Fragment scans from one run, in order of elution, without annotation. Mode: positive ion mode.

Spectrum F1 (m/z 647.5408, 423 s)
strong (>30%): 603.275 604.245 629.290
medium (5-30%): 387.162 500.321 557.321 558.275 575.271 585.305 586.284 601.272 605.283 611.293 619.306 630.289
weak (<5%): 462.257 507.385 516.252

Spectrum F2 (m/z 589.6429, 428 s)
strong (>30%): 322.173 393.205 506.252
medium (5-30%): 181.194 209.115 268.140 294.082 323.134 381.203 394.290 528.997
weak (<5%): 476.246 510.362 527.981

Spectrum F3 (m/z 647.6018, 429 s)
strong (>30%): 603.294 604.324 629.295
medium (5-30%): 500.361 557.307 575.320 576.327 585.306 586.255 601.352 602.322 605.275 612.316 619.314 630.309 631.206
weak (<5%): 558.336 611.193

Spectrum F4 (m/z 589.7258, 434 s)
strong (>30%): 322.176 393.196 506.245 530.985
medium (5-30%): 181.209 209.122 268.146 294.134 323.181 381.210 394.163 427.300 510.401 531.997 532.991 543.950 555.999 556.980

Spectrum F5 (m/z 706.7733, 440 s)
strong (>30%): 398.333 560.345 561.372
medium (5-30%): 399.322 562.372 704.354

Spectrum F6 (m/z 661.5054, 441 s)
strong (>30%): 481.272 617.308 643.302
medium (5-30%): 463.277 482.232 571.277 572.349 589.368 599.391 615.269 616.329 618.281 619.310 625.338 629.335 633.324 644.296 645.285

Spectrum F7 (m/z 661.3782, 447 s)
strong (>30%): 479.283 480.275 617.322 618.311 643.308
medium (5-30%): 203.046 461.273 462.317 463.367 481.266 571.335 599.394 615.298 619.258 633.349 641.281 642.261 644.355

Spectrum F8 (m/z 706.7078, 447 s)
strong (>30%): 560.348 561.372
medium (5-30%): 398.329 399.327 704.413
weak (<5%): 380.345 562.369

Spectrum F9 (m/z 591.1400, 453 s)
strong (>30%): 393.223 506.260
medium (5-30%): 322.154 394.199 478.315 507.229 563.312
weak (<5%): 323.071

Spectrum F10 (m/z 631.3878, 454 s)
strong (>30%): 585.331 603.302 613.266
medium (5-30%): 405.246 415.259 433.254 451.272 469.283 490.276 491.340 492.252 500.284 501.451 518.313 546.341 595.374 604.358 614.239

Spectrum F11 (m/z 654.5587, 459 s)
strong (>30%): 617.363 618.303 635.357 636.344 637.390
medium (5-30%): 310.183 311.197 326.198 328.091 409.264 410.252 411.374 439.293 512.323 522.409 523.375 541.301 619.271

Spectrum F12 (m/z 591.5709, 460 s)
strong (>30%): 506.280 507.275 575.267
medium (5-30%): 275.194 322.169 323.108 393.175 394.229 407.187 478.300 512.281 513.338 532.022 557.262 563.282 576.228
weak (<5%): 209.153 435.322

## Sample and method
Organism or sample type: Fungi
MS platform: amaZon X
Study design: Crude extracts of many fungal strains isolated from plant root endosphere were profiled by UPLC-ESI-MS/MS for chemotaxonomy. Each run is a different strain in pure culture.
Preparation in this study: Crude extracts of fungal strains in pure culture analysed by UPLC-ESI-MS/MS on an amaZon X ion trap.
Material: crude extract of pure fungal culture
Method: UPLC-ESI-MS/MS, amaZon X
Setting: root endosphere isolate
Project: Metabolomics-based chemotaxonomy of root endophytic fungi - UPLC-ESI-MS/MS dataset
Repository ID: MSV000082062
